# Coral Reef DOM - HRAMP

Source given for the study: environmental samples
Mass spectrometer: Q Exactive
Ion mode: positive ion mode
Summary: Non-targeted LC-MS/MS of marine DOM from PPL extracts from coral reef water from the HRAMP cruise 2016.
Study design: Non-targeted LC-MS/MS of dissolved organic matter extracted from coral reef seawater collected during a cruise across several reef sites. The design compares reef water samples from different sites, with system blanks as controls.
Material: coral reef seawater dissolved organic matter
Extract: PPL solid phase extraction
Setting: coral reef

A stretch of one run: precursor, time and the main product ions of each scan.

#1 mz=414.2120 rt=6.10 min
- 273.1461 (44);
- 301.1427 (77);
- 319.1197 (45);
- 319.1497 (42);
- 329.1378 (45);
- 333.1326 (55);
- 333.1699 (60);
- 347.1496 (51);
- 351.1432 (48);
- 361.1650 (88);
- 365.1620 (45);
- 379.1377 (72);
- 379.1755 (100);
- 397.1945 (42)

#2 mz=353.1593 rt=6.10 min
- 173.0964 (21);
- 187.1120 (23);
- 215.1070 (25);
- 229.1226 (31);
- 233.1169 (23);
- 243.1017 (21);
- 243.1384 (24);
- 247.1321 (25);
- 257.1170 (29);
- 275.1274 (36);
- 289.1429 (26);
- 303.1224 (22);
- 335.1476 (39);
- 353.1574 (100)

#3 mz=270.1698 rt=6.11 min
- 157.1013 (58);
- 175.1118 (18);
- 177.0911 (5);
- 217.1226 (100);
- 270.1701 (4)

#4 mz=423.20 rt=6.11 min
- 157.1011 (75);
- 199.1123 (69);
- 257.1166 (91);
- 271.1313 (82);
- 281.1505 (74);
- 285.1466 (88);
- 299.1263 (75);
- 313.1411 (82);
- 327.1203 (80);
- 327.1581 (83);
- 345.1314 (82);
- 377.1592 (71);
- 391.1335 (90);
- 405.1484 (100)

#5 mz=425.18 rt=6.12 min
- 173.0960 (24);
- 241.1234 (24);
- 255.1385 (25);
- 269.1166 (27);
- 283.1326 (27);
- 287.1272 (28);
- 301.1426 (33);
- 311.1271 (24);
- 315.1214 (27);
- 329.1385 (42);
- 347.1499 (29);
- 361.1647 (26);
- 407.1720 (27);
- 425.1831 (100)

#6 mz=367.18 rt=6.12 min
- 171.1166 (59);
- 215.1070 (82);
- 229.1223 (100);
- 243.1382 (73);
- 257.1165 (64);
- 271.1324 (89);
- 289.1067 (69);
- 289.1427 (87);
- 303.1224 (62);
- 303.1584 (87);
- 317.1380 (78);
- 331.1540 (81);
- 349.1277 (67);
- 349.1656 (96)

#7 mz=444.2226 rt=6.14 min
- 191.1068 (61);
- 299.1275 (60);
- 303.1219 (69);
- 317.1385 (59);
- 331.1167 (62);
- 331.1536 (77);
- 349.1283 (82);
- 359.1489 (73);
- 377.1171 (73);
- 377.1649 (70);
- 391.1787 (77);
- 395.1259 (65);
- 409.1395 (100);
- 409.1880 (69)

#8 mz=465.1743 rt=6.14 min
- 93.0702 (7);
- 109.0644 (6);
- 135.0797 (6);
- 239.1059 (6);
- 281.1514 (6);
- 295.1305 (6);
- 327.1204 (6);
- 341.1357 (7);
- 355.1526 (7);
- 387.1412 (6);
- 401.1559 (7);
- 433.1440 (11);
- 447.1549 (14);
- 465.1696 (100)

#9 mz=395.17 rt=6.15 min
- 157.1014 (16);
- 159.1170 (18);
- 229.1225 (18);
- 243.1378 (17);
- 257.1173 (21);
- 271.1325 (26);
- 299.1272 (22);
- 317.1383 (25);
- 331.1537 (21);
- 345.1338 (17);
- 349.1648 (17);
- 359.1468 (18);
- 377.1574 (32);
- 395.1681 (100)

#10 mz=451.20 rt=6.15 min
- 95.0492 (64);
- 109.0650 (60);
- 133.1013 (60);
- 161.0959 (60);
- 213.0907 (62);
- 309.1479 (66);
- 313.1398 (60);
- 355.1542 (98);
- 373.1240 (62);
- 387.1841 (71);
- 415.1771 (75);
- 419.1776 (74);
- 433.1925 (100);
- 447.3471 (70)

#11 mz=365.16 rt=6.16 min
- 199.1120 (16);
- 213.1282 (16);
- 227.1069 (15);
- 241.1227 (21);
- 245.1167 (16);
- 259.1330 (19);
- 273.1480 (15);
- 287.1277 (19);
- 301.1428 (22);
- 305.1380 (15);
- 319.1544 (15);
- 329.1379 (17);
- 347.1495 (29);
- 365.1579 (100)

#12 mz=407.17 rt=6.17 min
- 227.1075 (11);
- 241.1228 (12);
- 269.1170 (10);
- 283.1326 (12);
- 297.1479 (10);
- 301.1427 (10);
- 311.1269 (11);
- 329.1383 (16);
- 343.1545 (10);
- 357.1343 (10);
- 371.1469 (11);
- 375.1443 (14);
- 389.1565 (21);
- 407.1685 (100)

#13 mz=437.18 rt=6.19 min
- 227.1069 (10);
- 229.1228 (10);
- 253.1218 (11);
- 299.1268 (10);
- 313.1425 (16);
- 327.1215 (11);
- 327.1594 (10);
- 341.1382 (14);
- 359.1490 (15);
- 387.1446 (10);
- 401.1557 (10);
- 405.1568 (15);
- 419.1679 (20);
- 437.1781 (100)

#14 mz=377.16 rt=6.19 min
- 129.0545 (9);
- 155.0339 (14);
- 159.1170 (100);
- 167.1433 (8);
- 211.1119 (9);
- 239.1076 (9);
- 253.1224 (8);
- 271.1324 (9);
- 299.1273 (10);
- 313.1429 (9);
- 345.1336 (9);
- 359.1484 (14);
- 359.1865 (11);
- 377.1578 (62)

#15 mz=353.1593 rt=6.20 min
- 187.1123 (21);
- 215.1074 (27);
- 229.1226 (28);
- 247.1329 (19);
- 257.1170 (21);
- 261.1105 (17);
- 275.1277 (29);
- 289.1432 (22);
- 303.1222 (20);
- 307.1537 (20);
- 317.1381 (19);
- 321.1351 (22);
- 335.1484 (32);
- 353.1575 (100)

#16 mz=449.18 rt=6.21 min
- 107.0856 (7);
- 119.0855 (6);
- 157.1018 (7);
- 223.1117 (6);
- 267.1369 (6);
- 283.1320 (7);
- 311.1270 (8);
- 325.1428 (7);
- 353.1379 (6);
- 371.1449 (9);
- 403.1747 (7);
- 417.1561 (9);
- 431.1667 (11);
- 449.1827 (100)

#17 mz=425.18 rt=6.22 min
- 241.1232 (32);
- 269.1183 (32);
- 283.1320 (31);
- 287.1272 (33);
- 301.1431 (34);
- 311.1273 (35);
- 315.1214 (29);
- 329.1376 (39);
- 347.1501 (35);
- 389.1590 (28);
- 393.1552 (31);
- 407.1724 (33);
- 407.2172 (40);
- 425.1854 (100)

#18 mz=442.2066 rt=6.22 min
- 269.1166 (40);
- 283.1323 (41);
- 301.1424 (53);
- 315.1220 (40);
- 329.1379 (58);
- 347.1490 (54);
- 357.1335 (41);
- 361.1642 (68);
- 365.1603 (37);
- 375.1442 (60);
- 389.1562 (75);
- 393.1558 (56);
- 407.1718 (100);
- 425.1857 (43)

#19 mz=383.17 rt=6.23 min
- 193.0858 (38);
- 227.1081 (29);
- 241.1227 (31);
- 245.1169 (32);
- 259.1319 (37);
- 273.1119 (28);
- 287.1272 (50);
- 301.1426 (29);
- 305.1376 (40);
- 319.1540 (30);
- 347.1480 (30);
- 351.1443 (29);
- 365.1599 (38);
- 383.1682 (100)

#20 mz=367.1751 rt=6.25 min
- 117.0910 (100);
- 173.0960 (18);
- 175.1332 (28);
- 201.0911 (17);
- 215.1072 (18);
- 229.1226 (24);
- 243.1378 (23);
- 271.1326 (23);
- 289.1431 (26);
- 303.1585 (23);
- 317.1378 (17);
- 331.1534 (21);
- 349.1645 (26);
- 367.1734 (53)

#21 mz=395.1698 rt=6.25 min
- 211.1124 (14);
- 215.1066 (15);
- 229.1221 (14);
- 243.1379 (15);
- 257.1178 (14);
- 271.1325 (18);
- 299.1272 (19);
- 317.1379 (19);
- 331.1539 (15);
- 345.1328 (12);
- 359.1481 (14);
- 363.1457 (14);
- 377.1567 (24);
- 395.1688 (100)

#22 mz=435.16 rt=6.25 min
- 161.0963 (6);
- 173.0966 (6);
- 269.1154 (6);
- 311.1249 (8);
- 325.1404 (6);
- 329.1355 (6);
- 339.1568 (6);
- 357.1715 (7);
- 371.1464 (6);
- 371.1873 (6);
- 403.1332 (9);
- 417.1421 (10);
- 417.1906 (7);
- 435.1586 (100)

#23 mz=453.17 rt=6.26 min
- 109.0647 (12);
- 123.0806 (10);
- 229.1226 (10);
- 255.1025 (12);
- 255.1383 (11);
- 283.1298 (10);
- 329.1353 (12);
- 357.1328 (16);
- 357.1686 (10);
- 375.1402 (13);
- 389.1581 (11);
- 421.1409 (13);
- 435.1537 (15);
- 453.1673 (100)

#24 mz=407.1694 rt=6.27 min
- 217.1784 (14);
- 241.1221 (10);
- 269.1170 (14);
- 283.1327 (13);
- 287.1269 (10);
- 301.1429 (12);
- 311.1273 (14);
- 311.1632 (10);
- 329.1385 (16);
- 343.1537 (14);
- 375.1457 (23);
- 389.1548 (21);
- 389.2040 (13);
- 407.1684 (100)

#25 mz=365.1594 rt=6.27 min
- 157.1013 (16);
- 171.1170 (15);
- 227.1071 (19);
- 241.1227 (19);
- 259.1324 (21);
- 273.1482 (17);
- 287.1275 (22);
- 301.1430 (19);
- 319.1534 (17);
- 329.1716 (15);
- 333.1352 (17);
- 347.1490 (28);
- 347.1861 (16);
- 365.1583 (100)

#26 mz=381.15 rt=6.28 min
- 229.1224 (17);
- 243.1380 (16);
- 257.1174 (18);
- 257.1534 (16);
- 275.1274 (16);
- 285.1123 (19);
- 303.1220 (18);
- 303.1583 (18);
- 317.1385 (17);
- 331.1169 (18);
- 345.1703 (16);
- 363.1437 (19);
- 363.1819 (19);
- 381.1517 (100)

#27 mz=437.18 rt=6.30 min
- 107.0856 (9);
- 173.0961 (9);
- 253.1228 (13);
- 281.1171 (10);
- 295.1320 (10);
- 299.1277 (12);
- 313.1425 (12);
- 341.1385 (15);
- 359.1492 (15);
- 373.1667 (12);
- 387.1438 (10);
- 405.1510 (12);
- 419.1685 (20);
- 437.1824 (100)

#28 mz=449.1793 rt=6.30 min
- 105.0702 (6);
- 119.0861 (6);
- 135.0803 (7);
- 159.0813 (5);
- 237.1284 (6);
- 311.1286 (6);
- 325.1454 (8);
- 329.1406 (6);
- 371.1527 (6);
- 413.1600 (5);
- 417.1518 (8);
- 431.1621 (10);
- 447.3502 (5);
- 449.1820 (100)

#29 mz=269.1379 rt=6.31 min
- 131.0856 (6);
- 135.0804 (32);
- 149.0962 (7);
- 159.0806 (7);
- 163.0754 (8);
- 177.0913 (10);
- 191.1068 (10);
- 195.1016 (100);
- 209.1169 (10);
- 219.1018 (7);
- 223.1319 (6);
- 237.1117 (8);
- 251.1273 (10);
- 269.1363 (18)

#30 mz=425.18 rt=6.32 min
- 227.1079 (23);
- 241.1229 (26);
- 269.1170 (28);
- 283.1320 (23);
- 287.1274 (23);
- 301.1427 (30);
- 315.1221 (28);
- 329.1375 (34);
- 347.1488 (32);
- 365.1209 (31);
- 375.1438 (25);
- 393.1545 (30);
- 407.1660 (32);
- 425.1802 (100)

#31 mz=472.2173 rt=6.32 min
- 299.1272 (51);
- 313.1425 (51);
- 317.1384 (42);
- 331.1539 (41);
- 345.1336 (40);
- 359.1492 (75);
- 373.1675 (37);
- 377.1617 (58);
- 387.1404 (43);
- 391.1794 (53);
- 405.1512 (59);
- 419.1662 (56);
- 423.1682 (54);
- 437.1825 (100)

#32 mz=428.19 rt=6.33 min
- 287.1271 (52);
- 315.1216 (62);
- 315.1586 (52);
- 333.1325 (79);
- 333.1701 (51);
- 343.1546 (47);
- 347.1485 (59);
- 361.1265 (69);
- 365.1588 (55);
- 375.1834 (67);
- 379.1354 (63);
- 393.1491 (100);
- 393.2008 (58);
- 411.1602 (54)

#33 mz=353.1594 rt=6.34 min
- 173.0964 (24);
- 187.1118 (28);
- 215.1071 (38);
- 229.1224 (32);
- 233.1173 (25);
- 243.1384 (25);
- 247.1330 (23);
- 257.1174 (29);
- 261.1112 (23);
- 275.1272 (41);
- 289.1429 (28);
- 303.1222 (23);
- 335.1483 (40);
- 353.1576 (100)

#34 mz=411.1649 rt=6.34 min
- 227.1077 (18);
- 241.1228 (17);
- 245.1166 (17);
- 259.1322 (17);
- 273.1101 (24);
- 287.1255 (24);
- 301.1046 (18);
- 301.1411 (17);
- 315.1202 (20);
- 315.1572 (18);
- 333.1305 (26);
- 361.1254 (19);
- 393.1470 (18);
- 411.1589 (100)

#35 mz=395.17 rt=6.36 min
- 159.1170 (17);
- 215.1075 (17);
- 229.1221 (17);
- 243.1379 (19);
- 257.1176 (19);
- 271.1326 (22);
- 299.1275 (23);
- 317.1378 (28);
- 331.1540 (21);
- 345.1332 (17);
- 359.1485 (18);
- 363.1443 (18);
- 377.1572 (26);
- 395.1683 (100)

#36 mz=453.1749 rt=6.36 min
- 107.0857 (74);
- 109.0650 (71);
- 227.1078 (72);
- 269.1174 (83);
- 311.1269 (73);
- 315.1219 (81);
- 329.1374 (79);
- 343.1210 (74);
- 357.1331 (100);
- 375.1416 (80);
- 389.1573 (85);
- 421.1426 (83);
- 435.1554 (86);
- 447.3470 (80)

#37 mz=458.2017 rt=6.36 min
- 285.1115 (54);
- 299.1270 (54);
- 303.1218 (59);
- 317.1385 (70);
- 331.1165 (65);
- 345.1329 (83);
- 363.1439 (100);
- 373.1259 (61);
- 377.1600 (82);
- 391.1356 (96);
- 405.1461 (58);
- 405.1997 (50);
- 409.1471 (94);
- 423.1582 (86)

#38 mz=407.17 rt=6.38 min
- 157.1011 (10);
- 227.1075 (10);
- 229.1226 (9);
- 241.1231 (11);
- 255.1383 (10);
- 269.1188 (11);
- 283.1323 (15);
- 311.1268 (16);
- 315.1588 (10);
- 329.1380 (15);
- 361.1639 (13);
- 375.1441 (14);
- 389.1564 (25);
- 407.1681 (100)

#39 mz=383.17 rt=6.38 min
- 217.1229 (25);
- 227.1081 (21);
- 241.1233 (21);
- 245.1170 (25);
- 259.1322 (37);
- 273.1117 (26);
- 287.1274 (39);
- 305.1378 (35);
- 319.1542 (30);
- 333.1333 (27);
- 347.1486 (22);
- 351.1431 (24);
- 365.1597 (31);
- 383.1673 (100)

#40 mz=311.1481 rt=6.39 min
- 83.0493 (13);
- 173.0962 (18);
- 187.1117 (22);
- 191.1067 (18);
- 205.1224 (43);
- 215.1070 (24);
- 233.1173 (86);
- 247.1325 (14);
- 251.1272 (10);
- 261.1124 (16);
- 265.1432 (100);
- 279.1223 (11);
- 293.1377 (11);
- 311.1476 (55)

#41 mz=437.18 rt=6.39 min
- 225.1284 (9);
- 227.1068 (9);
- 253.1236 (11);
- 267.1387 (10);
- 295.1337 (10);
- 299.1286 (10);
- 313.1446 (10);
- 341.1402 (15);
- 359.1473 (14);
- 373.1643 (13);
- 387.1400 (12);
- 405.1527 (16);
- 419.1673 (16);
- 437.1810 (100)

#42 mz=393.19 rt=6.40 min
- 157.1012 (31);
- 227.1068 (40);
- 255.1382 (34);
- 269.1177 (37);
- 269.1519 (29);
- 283.1318 (30);
- 297.1482 (33);
- 301.1425 (31);
- 315.1224 (38);
- 315.1582 (31);
- 329.1732 (29);
- 375.1391 (46);
- 375.1848 (43);
- 393.1908 (100)

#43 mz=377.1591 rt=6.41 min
- 155.0339 (14);
- 157.1013 (11);
- 159.1170 (67);
- 211.1116 (11);
- 225.1277 (12);
- 285.1481 (14);
- 299.1271 (13);
- 299.1631 (12);
- 313.1428 (14);
- 317.1382 (12);
- 331.1535 (12);
- 359.1481 (20);
- 359.1870 (11);
- 377.1577 (100)

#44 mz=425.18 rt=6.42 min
- 229.1221 (15);
- 269.1181 (20);
- 283.1337 (19);
- 287.1284 (17);
- 301.1438 (22);
- 311.1278 (15);
- 315.1235 (19);
- 329.1394 (21);
- 343.1557 (18);
- 347.1512 (19);
- 375.1455 (23);
- 393.1521 (17);
- 407.1672 (22);
- 425.1806 (100)

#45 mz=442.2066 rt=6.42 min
- 269.1170 (41);
- 287.1273 (41);
- 301.1426 (40);
- 315.1218 (38);
- 329.1379 (56);
- 347.1488 (67);
- 361.1647 (48);
- 365.1599 (43);
- 375.1438 (61);
- 379.1769 (42);
- 389.1565 (54);
- 393.1544 (44);
- 407.1693 (100);
- 425.1823 (54)

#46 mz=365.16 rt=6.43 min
- 157.1012 (16);
- 199.1120 (17);
- 227.1072 (19);
- 241.1227 (19);
- 259.1323 (20);
- 287.1273 (26);
- 301.1428 (20);
- 305.1374 (16);
- 319.1538 (18);
- 329.1377 (16);
- 333.1331 (16);
- 347.1479 (28);
- 347.1862 (24);
- 365.1576 (100)

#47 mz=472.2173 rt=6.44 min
- 299.1274 (72);
- 317.1380 (52);
- 327.1221 (65);
- 331.1537 (66);
- 345.1337 (59);
- 359.1488 (100);
- 377.1606 (70);
- 387.1413 (73);
- 391.1794 (57);
- 405.1534 (87);
- 419.1681 (93);
- 423.1679 (67);
- 437.1830 (97);
- 447.3471 (60)

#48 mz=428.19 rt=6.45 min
- 287.1273 (56);
- 315.1213 (69);
- 315.1586 (56);
- 333.1324 (80);
- 347.1488 (54);
- 351.1442 (56);
- 361.1261 (53);
- 365.1596 (51);
- 375.1396 (49);
- 375.1839 (65);
- 379.1362 (60);
- 393.1490 (100);
- 393.2013 (56);
- 411.1599 (60)

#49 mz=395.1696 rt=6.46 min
- 211.1119 (17);
- 215.1069 (16);
- 229.1220 (17);
- 257.1174 (14);
- 257.1538 (15);
- 271.1329 (18);
- 285.1482 (17);
- 289.1429 (16);
- 299.1275 (19);
- 317.1384 (24);
- 331.1534 (21);
- 363.1413 (18);
- 377.1564 (23);
- 395.1683 (100)

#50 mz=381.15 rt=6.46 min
- 157.1010 (19);
- 215.1075 (25);
- 229.1227 (22);
- 257.1173 (23);
- 271.1323 (19);
- 285.1482 (20);
- 303.1222 (22);
- 303.1585 (19);
- 317.1382 (20);
- 345.1697 (20);
- 349.1266 (21);
- 363.1425 (20);
- 363.1805 (23);
- 381.1515 (100)

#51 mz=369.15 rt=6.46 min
- 189.0914 (34);
- 203.1067 (38);
- 217.1225 (40);
- 231.1015 (50);
- 231.1378 (36);
- 245.1169 (51);
- 259.0964 (35);
- 259.1328 (32);
- 273.1126 (49);
- 273.1453 (33);
- 291.1223 (42);
- 319.1173 (47);
- 351.1422 (32);
- 369.1519 (100)

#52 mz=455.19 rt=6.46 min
- 161.0959 (29);
- 253.1247 (33);
- 271.1344 (32);
- 285.1118 (29);
- 299.1266 (44);
- 313.1425 (35);
- 327.1220 (29);
- 331.1525 (33);
- 359.1492 (47);
- 387.1435 (29);
- 419.1658 (36);
- 423.1631 (29);
- 437.1863 (35);
- 455.1858 (100)

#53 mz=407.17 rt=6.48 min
- 241.1230 (11);
- 255.1376 (10);
- 269.1172 (10);
- 283.1324 (10);
- 297.1478 (11);
- 311.1270 (11);
- 315.1586 (11);
- 329.1383 (13);
- 343.1544 (11);
- 357.1316 (10);
- 375.1458 (14);
- 389.1550 (17);
- 389.2061 (10);
- 407.1685 (100)

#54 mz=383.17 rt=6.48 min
- 199.1119 (11);
- 227.1078 (11);
- 231.1015 (11);
- 241.1223 (11);
- 245.1174 (14);
- 259.1331 (13);
- 273.1123 (10);
- 277.1429 (10);
- 287.1277 (17);
- 305.1379 (15);
- 333.1328 (13);
- 351.1430 (10);
- 365.1569 (12);
- 383.1678 (100)

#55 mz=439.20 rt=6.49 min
- 227.1079 (35);
- 231.1009 (33);
- 241.1224 (34);
- 255.1374 (40);
- 283.1329 (48);
- 297.1480 (36);
- 301.1426 (43);
- 325.1424 (37);
- 329.1379 (38);
- 343.1542 (46);
- 361.1656 (46);
- 389.1611 (36);
- 407.1776 (35);
- 439.2060 (100)

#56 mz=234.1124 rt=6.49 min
- 204.0656 (100);
- 219.0892 (27);
- 234.1125 (50)

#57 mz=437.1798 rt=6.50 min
- 93.0699 (11);
- 107.0855 (10);
- 135.0804 (10);
- 239.1072 (9);
- 253.1217 (9);
- 271.1336 (9);
- 313.1430 (11);
- 327.1592 (10);
- 341.1391 (11);
- 359.1470 (9);
- 373.1656 (9);
- 405.1534 (13);
- 419.1642 (14);
- 437.1792 (100)

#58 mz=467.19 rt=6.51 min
- 119.0859 (10);
- 145.1011 (9);
- 215.1074 (9);
- 269.1165 (10);
- 283.1318 (11);
- 311.1272 (10);
- 329.1375 (11);
- 343.1539 (13);
- 371.1486 (14);
- 389.1603 (12);
- 417.1524 (11);
- 435.1599 (10);
- 449.1749 (10);
- 467.1897 (100)

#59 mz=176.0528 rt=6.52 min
- 106.9920 (2);
- 109.0106 (3);
- 120.0808 (48);
- 125.0024 (3);
- 136.0216 (4);
- 148.0211 (2);
- 176.0529 (100)

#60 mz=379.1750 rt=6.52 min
- 121.0649 (24);
- 255.1373 (19);
- 269.1533 (19);
- 273.1483 (17);
- 283.1331 (19);
- 287.1319 (16);
- 301.1425 (25);
- 315.1585 (21);
- 329.1386 (17);
- 333.1694 (19);
- 343.1541 (18);
- 347.1525 (19);
- 361.1649 (37);
- 379.1739 (100)

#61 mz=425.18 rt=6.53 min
- 227.1078 (20);
- 241.1227 (22);
- 245.1175 (18);
- 269.1169 (21);
- 287.1272 (20);
- 315.1219 (21);
- 321.2040 (38);
- 329.1382 (27);
- 347.1493 (20);
- 375.1429 (20);
- 389.1545 (17);
- 393.1536 (26);
- 407.1674 (19);
- 425.1776 (100)

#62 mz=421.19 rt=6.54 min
- 241.1224 (15);
- 255.1389 (14);
- 269.1193 (13);
- 283.1326 (16);
- 297.1481 (21);
- 311.1271 (14);
- 315.1585 (15);
- 325.1435 (18);
- 343.1549 (20);
- 357.1703 (18);
- 371.1477 (14);
- 389.1609 (17);
- 403.1759 (33);
- 421.1874 (100)

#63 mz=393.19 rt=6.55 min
- 227.1072 (39);
- 241.1228 (41);
- 269.1161 (33);
- 283.1315 (29);
- 297.1471 (36);
- 301.1418 (37);
- 315.1209 (32);
- 315.1576 (45);
- 329.1396 (33);
- 329.1700 (31);
- 357.1688 (37);
- 375.1394 (41);
- 375.1823 (45);
- 393.1904 (100)

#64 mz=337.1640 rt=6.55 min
- 157.1016 (22);
- 159.1172 (19);
- 171.1168 (20);
- 199.1116 (18);
- 217.1227 (23);
- 231.1021 (20);
- 231.1387 (18);
- 245.1171 (18);
- 259.1331 (33);
- 273.1483 (27);
- 291.1588 (20);
- 305.1384 (18);
- 319.1537 (37);
- 337.1628 (100)

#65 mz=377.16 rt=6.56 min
- 159.1171 (26);
- 183.1166 (11);
- 211.1123 (15);
- 225.1282 (11);
- 257.1172 (11);
- 271.1330 (15);
- 299.1639 (14);
- 313.1432 (13);
- 317.1389 (13);
- 331.1540 (16);
- 345.1324 (12);
- 359.1472 (15);
- 359.1878 (12);
- 377.1579 (100)

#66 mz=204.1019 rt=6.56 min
- 148.1120 (4);
- 161.0836 (29);
- 162.0914 (6);
- 189.0784 (100);
- 204.1020 (82)

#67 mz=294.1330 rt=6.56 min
- 84.0446 (33);
- 91.0543 (32);
- 98.0601 (19);
- 116.0707 (47);
- 144.0656 (100);
- 158.0814 (11);
- 159.0656 (3);
- 176.0919 (19);
- 234.1126 (14);
- 262.1073 (5);
- 294.1347 (4)

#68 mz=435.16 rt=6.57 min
- 119.0856 (6);
- 215.1071 (6);
- 265.1227 (6);
- 283.1321 (6);
- 311.1274 (6);
- 339.1600 (6);
- 343.1549 (6);
- 357.1712 (8);
- 371.1860 (7);
- 403.1293 (8);
- 403.1851 (6);
- 417.1498 (7);
- 417.1972 (12);
- 435.1553 (100)

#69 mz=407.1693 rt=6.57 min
- 255.1381 (10);
- 269.1179 (11);
- 283.1326 (13);
- 297.1478 (9);
- 301.1427 (10);
- 311.1274 (11);
- 315.1254 (9);
- 315.1619 (9);
- 329.1375 (15);
- 343.1544 (11);
- 375.1426 (15);
- 389.1519 (14);
- 389.2016 (14);
- 407.1680 (100)

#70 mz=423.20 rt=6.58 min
- 239.1079 (79);
- 271.1323 (99);
- 285.1475 (85);
- 299.1271 (86);
- 313.1430 (77);
- 317.1388 (76);
- 327.1223 (75);
- 327.1529 (74);
- 345.1330 (78);
- 359.1484 (74);
- 373.1653 (75);
- 391.1317 (84);
- 405.1449 (100);
- 405.1913 (88)

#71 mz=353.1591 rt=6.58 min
- 119.0857 (18);
- 159.1171 (18);
- 173.0961 (24);
- 187.1119 (20);
- 215.1072 (28);
- 229.1225 (29);
- 243.1023 (19);
- 247.1324 (19);
- 257.1167 (22);
- 275.1277 (31);
- 321.1331 (23);
- 335.1484 (27);
- 335.1856 (20);
- 353.1581 (100)

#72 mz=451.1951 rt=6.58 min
- 119.0855 (52);
- 135.0804 (39);
- 173.0961 (41);
- 225.1266 (39);
- 253.1228 (39);
- 295.1323 (46);
- 299.1272 (46);
- 313.1425 (54);
- 327.1586 (43);
- 341.1388 (40);
- 355.1542 (47);
- 405.2202 (100);
- 419.1776 (50);
- 433.1848 (44)

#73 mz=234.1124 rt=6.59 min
- 204.0657 (100);
- 219.0891 (25);
- 234.1125 (53)

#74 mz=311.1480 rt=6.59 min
- 83.0493 (15);
- 97.0649 (12);
- 173.0962 (16);
- 187.1118 (24);
- 191.1067 (18);
- 205.1225 (48);
- 215.1070 (22);
- 233.1173 (91);
- 251.1270 (12);
- 261.1117 (16);
- 265.1433 (100);
- 279.1220 (11);
- 279.1565 (15);
- 311.1472 (47)

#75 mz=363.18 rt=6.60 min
- 157.1016 (17);
- 215.1070 (17);
- 243.1385 (19);
- 257.1170 (20);
- 271.1676 (17);
- 285.1122 (16);
- 285.1480 (27);
- 299.1638 (22);
- 317.1748 (20);
- 327.1589 (19);
- 345.1323 (19);
- 345.1699 (35);
- 346.2033 (20);
- 363.1800 (100)

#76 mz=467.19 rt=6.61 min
- 105.0700 (11);
- 109.0650 (11);
- 135.0806 (11);
- 147.0806 (12);
- 241.1224 (12);
- 311.1261 (12);
- 339.1233 (11);
- 343.1540 (12);
- 371.1478 (12);
- 389.1572 (13);
- 435.1645 (11);
- 447.3456 (11);
- 449.1769 (16);
- 467.1898 (100)

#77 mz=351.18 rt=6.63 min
- 157.1012 (28);
- 171.1164 (31);
- 199.1122 (29);
- 213.0915 (29);
- 213.1271 (29);
- 245.1172 (35);
- 259.1317 (29);
- 273.1477 (35);
- 287.1635 (34);
- 291.1700 (54);
- 319.1620 (53);
- 333.1320 (30);
- 333.1691 (39);
- 351.1789 (100)

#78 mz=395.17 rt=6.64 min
- 215.1074 (16);
- 229.1227 (18);
- 243.1014 (16);
- 243.1384 (15);
- 271.1324 (26);
- 285.1109 (17);
- 285.1421 (17);
- 289.1429 (16);
- 299.1270 (19);
- 317.1381 (25);
- 331.1534 (16);
- 363.1437 (20);
- 377.1550 (15);
- 395.1677 (100)

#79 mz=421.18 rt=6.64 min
- 255.1378 (10);
- 269.1535 (10);
- 283.1324 (10);
- 297.1475 (10);
- 325.1432 (13);
- 329.1371 (8);
- 343.1539 (12);
- 357.1697 (10);
- 371.1468 (9);
- 375.1819 (9);
- 385.1621 (10);
- 389.1610 (10);
- 403.1732 (20);
- 421.1842 (100)

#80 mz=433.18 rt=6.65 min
- 119.0855 (6);
- 157.1008 (8);
- 159.0805 (6);
- 199.1117 (7);
- 281.1533 (7);
- 295.1327 (6);
- 309.1479 (7);
- 327.1587 (7);
- 337.1430 (6);
- 355.1543 (8);
- 369.1685 (7);
- 401.1594 (9);
- 415.1715 (12);
- 433.1839 (100)

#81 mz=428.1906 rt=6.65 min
- 273.1121 (58);
- 301.1061 (47);
- 315.1218 (47);
- 315.1581 (61);
- 333.1324 (81);
- 347.1512 (47);
- 347.1850 (52);
- 361.1656 (56);
- 365.1595 (54);
- 375.1832 (61);
- 379.1335 (56);
- 393.1483 (100);
- 393.2006 (73);
- 411.1584 (47)

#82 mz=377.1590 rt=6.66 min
- 155.0341 (18);
- 159.1170 (75);
- 211.1122 (10);
- 243.1371 (10);
- 253.1225 (12);
- 285.1478 (12);
- 299.1277 (11);
- 299.1638 (11);
- 331.1531 (12);
- 341.1747 (10);
- 345.1335 (10);
- 359.1471 (16);
- 359.1852 (14);
- 377.1576 (100)

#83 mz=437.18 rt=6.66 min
- 161.0965 (9);
- 173.0963 (9);
- 253.1226 (10);
- 299.1275 (12);
- 313.1429 (12);
- 327.1597 (10);
- 341.1389 (11);
- 345.1331 (10);
- 359.1494 (12);
- 373.1637 (10);
- 387.1407 (10);
- 405.1523 (16);
- 419.1639 (16);
- 437.1792 (100)

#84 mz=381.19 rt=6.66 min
- 215.1066 (43);
- 229.1225 (44);
- 243.1015 (38);
- 243.1380 (40);
- 257.1171 (38);
- 285.1118 (34);
- 285.1476 (43);
- 303.1225 (36);
- 303.1580 (44);
- 345.1700 (35);
- 349.1265 (35);
- 363.1402 (41);
- 363.1823 (38);
- 381.1904 (100)

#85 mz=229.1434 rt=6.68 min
- 81.0700 (6);
- 83.0857 (5);
- 91.0542 (4);
- 93.0699 (4);
- 95.0856 (6);
- 103.0390 (5);
- 109.1012 (100);
- 111.0805 (4);
- 119.0856 (12);
- 137.0961 (9);
- 155.1066 (14);
- 173.1173 (30);
- 229.1435 (50)

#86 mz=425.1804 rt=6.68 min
- 109.0648 (16);
- 173.0967 (17);
- 227.1065 (19);
- 241.1224 (23);
- 255.1385 (17);
- 287.1275 (18);
- 301.1424 (18);
- 315.1218 (24);
- 329.1377 (22);
- 347.1492 (23);
- 375.1416 (18);
- 393.1523 (21);
- 407.1662 (23);
- 425.1798 (100)

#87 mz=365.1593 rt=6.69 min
- 157.1012 (16);
- 171.1165 (16);
- 213.1270 (16);
- 227.1070 (19);
- 241.1225 (20);
- 245.1170 (15);
- 255.1380 (16);
- 287.1270 (20);
- 301.1427 (19);
- 329.1746 (17);
- 333.1320 (18);
- 347.1481 (22);
- 347.1859 (20);
- 365.1573 (100)

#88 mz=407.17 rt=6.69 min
- 241.1227 (10);
- 255.1380 (11);
- 269.1176 (9);
- 269.1538 (9);
- 283.1322 (12);
- 297.1473 (10);
- 301.1429 (9);
- 315.1588 (9);
- 329.1377 (13);
- 343.1542 (8);
- 375.1418 (14);
- 389.1549 (16);
- 389.2034 (8);
- 407.1678 (100)

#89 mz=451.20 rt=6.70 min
- 109.0651 (10);
- 161.0962 (11);
- 225.1279 (10);
- 253.1245 (10);
- 295.1321 (11);
- 309.1475 (14);
- 313.1427 (12);
- 327.1584 (11);
- 355.1544 (12);
- 373.1660 (13);
- 387.1826 (11);
- 419.1735 (15);
- 447.3470 (10);
- 451.2048 (100)

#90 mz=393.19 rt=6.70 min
- 241.1227 (28);
- 255.1387 (30);
- 269.1531 (28);
- 283.1322 (27);
- 287.1273 (26);
- 297.1479 (29);
- 301.1432 (28);
- 315.1587 (38);
- 329.1709 (26);
- 357.1700 (28);
- 361.1241 (28);
- 375.1386 (31);
- 375.1814 (52);
- 393.1908 (100)

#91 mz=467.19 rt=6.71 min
- 93.0699 (66);
- 119.0856 (67);
- 135.0802 (63);
- 173.0959 (60);
- 215.1067 (63);
- 325.1435 (61);
- 357.1337 (62);
- 371.1464 (93);
- 389.1583 (70);
- 403.1762 (83);
- 417.1541 (62);
- 435.1606 (100);
- 447.3472 (73);
- 449.1757 (71)
